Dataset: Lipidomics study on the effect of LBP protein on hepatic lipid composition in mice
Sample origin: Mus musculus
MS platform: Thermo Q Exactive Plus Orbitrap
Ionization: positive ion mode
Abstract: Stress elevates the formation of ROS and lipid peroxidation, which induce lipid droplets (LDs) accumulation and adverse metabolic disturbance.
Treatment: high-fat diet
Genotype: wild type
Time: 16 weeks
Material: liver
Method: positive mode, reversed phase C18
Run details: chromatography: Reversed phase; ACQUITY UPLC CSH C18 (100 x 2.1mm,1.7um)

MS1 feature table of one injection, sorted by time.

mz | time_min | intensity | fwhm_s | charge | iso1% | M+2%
820.6681 | 13.42 | 1.1e6 | 7 | 1 | 51 | 17
798.6858 | 13.42 | 5.9e5 | 7 | 1 | 63 | -
852.6942 | 13.42 | 1.9e5 | 5 | - | - | -
830.7099 | 13.42 | 1.3e5 | 5 | - | - | -
780.6754 | 13.42 | 1.2e5 | 5 | - | - | -
773.3597 | 13.42 | 8.9e4 | 5 | - | - | -
750.4113 | 13.42 | 7.9e4 | 5 | - | - | -
803.7051 | 13.44 | 2.3e5 | 7 | 1 | 54 | -
317.1464 | 13.44 | 7.9e4 | 25 | - | - | -
974.7552 | 13.49 | 1.8e5 | 7 | - | - | -
841.7201 | 13.49 | 1.1e5 | 6 | - | - | -
619.5309 | 13.51 | 1.4e6 | 8 | 1 | 39 | 8
749.5523 | 13.51 | 1.1e6 | 7 | 1 | 65 | 19
744.5970 | 13.51 | 7.7e5 | 7 | 1 | 53 | -
727.5702 | 13.51 | 3.5e5 | 7 | 1 | 60 | -
635.5051 | 13.51 | 3.1e5 | 8 | 1 | 37 | -
772.6277 | 13.51 | 2.7e5 | 7 | 1 | 53 | -
765.5267 | 13.51 | 2.4e5 | 6 | - | - | -
996.7379 | 13.51 | 1.5e5 | 6 | - | - | -
614.5749 | 13.53 | 1.6e5 | 13 | 1 | 48 | -
894.7005 | 13.53 | 1.5e5 | 6 | - | - | -
671.5626 | 13.56 | 1.3e6 | 7 | 1 | 43 | 9
935.6549 | 13.56 | 1.6e5 | 7 | 1 | 71 | -
1041.6505 | 13.56 | 1.6e5 | 8 | 1 | 57 | -
967.6439 | 13.56 | 1.4e5 | 7 | 1 | 69 | -
922.6644 | 13.56 | 1.1e5 | 7 | - | - | -
963.6333 | 13.56 | 1.0e5 | 7 | - | - | -
914.6240 | 13.56 | 9.4e4 | 6 | - | - | -
905.6739 | 13.58 | 1.2e6 | 7 | 1 | 52 | 14
661.5205 | 13.58 | 7.4e5 | 7 | 1 | 47 | 14
640.5911 | 13.58 | 5.6e5 | 7 | 1 | 45 | -
666.6071 | 13.58 | 5.2e5 | 7 | 1 | 44 | -
853.6600 | 13.58 | 4.2e5 | 6 | 1 | 45 | -
687.5380 | 13.58 | 4.1e5 | 6 | 1 | 42 | -
973.6628 | 13.58 | 3.9e5 | 7 | 1 | 56 | -
838.1879 | 13.58 | 2.9e5 | 6 | - | - | -
915.6284 | 13.58 | 2.6e5 | 7 | - | - | -
895.6448 | 13.58 | 2.6e5 | 7 | 1 | 61 | 43
203.9228 | 13.58 | 2.5e5 | 7 | - | - | -
899.6565 | 13.58 | 2.2e5 | 7 | 1 | 65 | -
